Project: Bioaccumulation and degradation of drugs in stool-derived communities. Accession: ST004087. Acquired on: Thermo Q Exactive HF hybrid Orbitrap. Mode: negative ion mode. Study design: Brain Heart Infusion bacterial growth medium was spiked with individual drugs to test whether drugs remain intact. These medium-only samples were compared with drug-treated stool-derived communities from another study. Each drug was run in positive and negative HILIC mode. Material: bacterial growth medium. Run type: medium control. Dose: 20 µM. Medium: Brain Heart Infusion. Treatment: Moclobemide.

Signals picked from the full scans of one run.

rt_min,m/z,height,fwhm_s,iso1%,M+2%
0.53,285.146,8.1e5,6,-,-
0.53,190.087,7.6e5,5,13,-
0.53,224.093,5.5e5,6,-,-
0.53,259.192,4.6e5,3,-,-
0.53,93.034,3.7e5,4,-,-
0.53,391.034,3.7e5,2,-,-
0.53,119.975,3.1e5,2,-,-
0.53,253.002,2.9e5,2,-,-
0.53,143.034,2.7e5,4,-,-
0.53,194.045,2.2e5,8,-,-
0.53,396.214,2.2e5,3,-,-
0.53,267.135,2.0e5,5,-,-
0.53,179.071,1.9e5,3,-,-
0.53,213.994,1.9e5,4,-,-
0.53,199.097,1.9e5,3,-,-
0.53,181.061,1.8e5,4,-,-
0.53,289.156,1.8e5,7,-,-
0.53,292.119,1.7e5,6,-,-
0.53,250.120,1.6e5,4,-,-
0.53,388.224,1.4e5,3,-,-
0.53,196.097,1.3e5,6,-,-
0.54,127.039,1.4e6,4,7,-
0.54,225.124,1.0e6,4,-,-
0.54,139.003,7.1e5,3,-,-
0.54,230.082,4.8e5,7,-,-
0.54,177.040,4.4e5,5,-,-
0.54,152.035,4.3e5,4,-,-
0.54,110.024,4.3e5,2,-,-
0.54,214.072,4.1e5,7,-,-
0.54,178.050,3.3e5,5,-,-
0.54,254.103,2.5e5,6,-,-
0.54,241.156,2.4e5,7,-,-
0.54,253.119,2.2e5,5,-,-
0.54,271.999,2.0e5,3,-,-
0.54,219.052,1.8e5,7,-,-
0.54,241.119,1.8e5,4,-,-
0.54,464.163,1.7e5,3,-,-
0.54,79.956,1.4e5,3,-,-
0.54,203.073,1.4e5,2,-,-
0.54,339.009,1.3e5,17,-,-
0.54,238.108,1.2e6,6,15,-
0.54,512.148,4.5e5,2,-,-
0.54,124.040,4.1e5,6,-,-
0.54,188.897,3.9e5,3,-,-
0.54,329.233,3.2e5,3,-,-
0.54,340.224,2.9e5,4,-,-
0.54,297.146,2.6e5,4,-,-
0.54,216.088,2.1e5,6,-,-
0.54,139.006,1.9e5,3,-,-
0.54,466.160,1.9e5,3,-,-
0.54,203.128,1.8e5,2,-,-
0.54,182.045,1.7e5,2,-,-
0.54,99.044,1.6e5,3,-,-
0.54,123.056,1.6e5,3,-,-
0.54,322.177,1.6e5,6,-,-
0.54,157.067,1.6e5,3,-,-
0.54,355.092,1.5e5,3,-,-
0.54,188.986,1.5e5,5,-,-
0.54,111.044,1.5e5,3,-,-
0.54,369.144,1.5e5,2,-,-
0.54,352.188,1.5e5,4,-,-
0.54,256.083,1.3e5,3,-,-
0.55,173.081,6.3e5,4,-,-
0.55,283.130,3.9e5,6,-,-
0.55,355.128,3.5e5,3,-,-
0.55,190.894,2.9e5,3,-,-
0.55,164.986,2.5e5,6,-,-
0.55,358.166,2.4e5,6,-,-
0.55,396.251,2.3e5,3,-,-
0.55,242.103,2.3e5,5,-,-
0.55,143.071,2.2e5,7,-,-
0.55,299.198,1.9e5,3,-,-
0.55,223.109,1.6e5,8,-,-
0.55,290.104,1.4e5,4,-,-
0.55,266.016,1.4e5,3,-,-
0.56,271.167,1.0e6,6,16,-
0.56,271.130,9.6e5,6,16,31
0.56,126.019,7.5e5,2,-,-
0.56,330.135,6.4e5,2,-,-
0.56,242.013,6.4e5,4,-,-
0.56,235.117,4.3e5,5,-,-
0.56,309.146,3.6e5,3,-,-
0.56,71.013,3.2e5,5,-,-
0.56,202.929,1.6e5,4,-,-
0.56,211.108,1.4e5,7,-,-
0.56,271.109,1.4e5,6,-,-
0.56,274.109,1.4e5,3,-,-
0.56,399.176,1.3e5,3,-,-
0.56,187.061,1.3e5,6,-,-
0.57,95.024,8.6e5,4,-,-
0.57,228.124,7.6e5,4,-,-
0.57,285.182,7.2e5,4,-,-
0.57,182.009,6.3e5,4,-,-
0.57,250.108,4.8e5,4,-,-
0.57,421.187,2.7e5,3,-,-
0.57,341.111,1.9e5,5,-,-
0.57,208.061,1.9e5,5,-,-
0.57,385.160,1.9e5,4,-,-
0.57,252.948,1.6e5,4,-,-
0.57,278.140,1.5e5,8,-,-
0.57,319.166,1.4e5,6,-,-
0.57,109.040,1.4e5,9,-,-
0.57,407.072,1.4e5,3,-,-
0.57,153.030,7.0e5,3,-,-
0.57,167.034,6.6e5,5,-,-
0.57,216.980,5.5e5,5,-,-
0.57,275.140,4.0e5,5,-,-
0.57,185.042,3.6e5,3,-,-
0.57,257.984,2.0e5,3,-,-
0.57,437.291,1.6e5,3,-,-
0.57,321.146,1.5e5,4,-,-
0.57,131.045,1.4e5,6,-,-
0.57,239.104,1.4e5,7,-,-
0.58,205.073,4.2e5,4,-,-
0.58,143.051,2.6e5,3,-,-
0.58,329.172,1.8e5,6,-,-
0.58,275.039,1.8e5,2,-,-
0.58,307.143,1.6e5,6,-,-
0.58,286.141,1.5e5,7,-,-
0.58,206.951,1.4e5,2,-,-
0.59,174.059,3.8e5,7,-,-
0.59,273.088,3.2e5,6,-,-
0.59,317.172,2.9e5,5,-,-
0.59,147.044,2.5e5,5,-,-
0.59,264.018,2.1e5,7,-,-
0.59,199.978,2.1e5,4,-,-
0.59,278.103,1.7e5,5,-,-
0.59,305.151,1.5e5,5,-,-
0.59,171.066,1.4e5,5,-,-
0.59,71.049,1.4e5,3,-,-
0.59,255.129,1.4e6,5,-,-
0.59,229.033,8.8e5,3,-,-
0.59,323.098,7.7e5,2,-,-
0.59,159.066,5.6e5,4,-,-
0.59,279.109,4.4e5,2,-,-
0.59,207.051,3.0e5,4,-,-
0.59,244.029,2.7e5,3,-,-
0.59,199.072,2.5e5,3,-,-
0.59,333.028,2.5e5,2,-,-
0.59,274.093,2.3e5,6,-,-
0.59,345.080,2.0e5,2,-,-
0.59,250.942,1.8e5,3,-,-
0.59,179.046,1.6e5,5,-,-
0.59,334.151,1.6e5,3,-,-
0.59,301.091,1.5e5,2,-,-
0.60,186.023,1.2e6,5,9,-
0.60,142.032,1.2e6,4,-,-
0.60,260.970,1.0e6,3,-,-
0.60,257.114,6.9e5,6,15,-
0.60,377.018,3.1e5,2,-,-
0.60,301.973,2.8e5,3,-,-
0.60,108.045,2.8e5,5,-,-
0.60,123.019,2.2e5,4,-,-
0.60,197.022,1.7e5,3,-,-
0.60,289.974,1.4e5,2,-,-
0.60,290.161,1.3e5,2,-,-
0.61,61.987,1.3e6,6,-,-
0.61,220.098,6.9e5,6,15,-
0.61,180.981,4.9e5,9,-,-
0.61,249.153,4.4e5,4,-,-
0.61,295.085,3.4e5,3,-,-
0.61,198.077,3.3e5,7,-,-
0.61,451.293,2.7e5,6,-,-
0.61,202.072,2.6e5,10,-,-
0.61,245.096,2.2e5,4,-,-
0.61,339.156,2.1e5,6,-,-
0.61,184.043,1.7e5,6,-,-
0.61,224.056,1.6e5,6,-,-
0.61,175.097,1.5e5,5,-,-
0.61,220.081,1.5e5,3,-,-
0.62,257.151,1.1e6,6,18,-
0.62,305.114,1.1e6,6,24,-
0.62,202.965,5.6e5,3,-,-
0.62,78.985,4.2e5,3,-,-
0.62,171.027,3.6e5,3,-,-
0.62,206.997,3.2e5,4,-,-
0.62,128.071,2.7e5,8,-,-
0.62,204.070,2.3e5,3,-,-
0.62,283.166,2.3e5,8,-,-
0.62,240.086,2.1e5,5,-,-
0.62,331.178,2.0e5,8,-,-
0.62,184.007,1.7e5,9,-,-
0.62,227.104,1.7e5,8,-,-
0.62,315.099,1.7e5,10,-,-
0.62,295.130,1.6e5,4,-,-
0.62,95.934,1.5e5,6,-,-
0.62,363.156,1.4e5,5,-,-
0.62,209.082,1.4e5,8,-,-
0.62,63.961,1.3e5,3,-,-
0.62,228.033,4.6e5,8,-,-
0.62,303.156,3.9e5,6,-,-
0.62,212.038,2.5e5,4,-,-
0.62,288.109,2.5e5,3,-,-
0.62,262.108,2.4e5,8,-,-
0.62,185.962,2.2e5,2,-,-
0.62,241.029,2.1e5,6,-,-
0.62,180.030,2.1e5,9,-,-
0.62,286.091,1.8e5,5,-,-
0.62,111.957,1.6e5,7,-,-
0.62,236.830,1.5e5,4,-,-
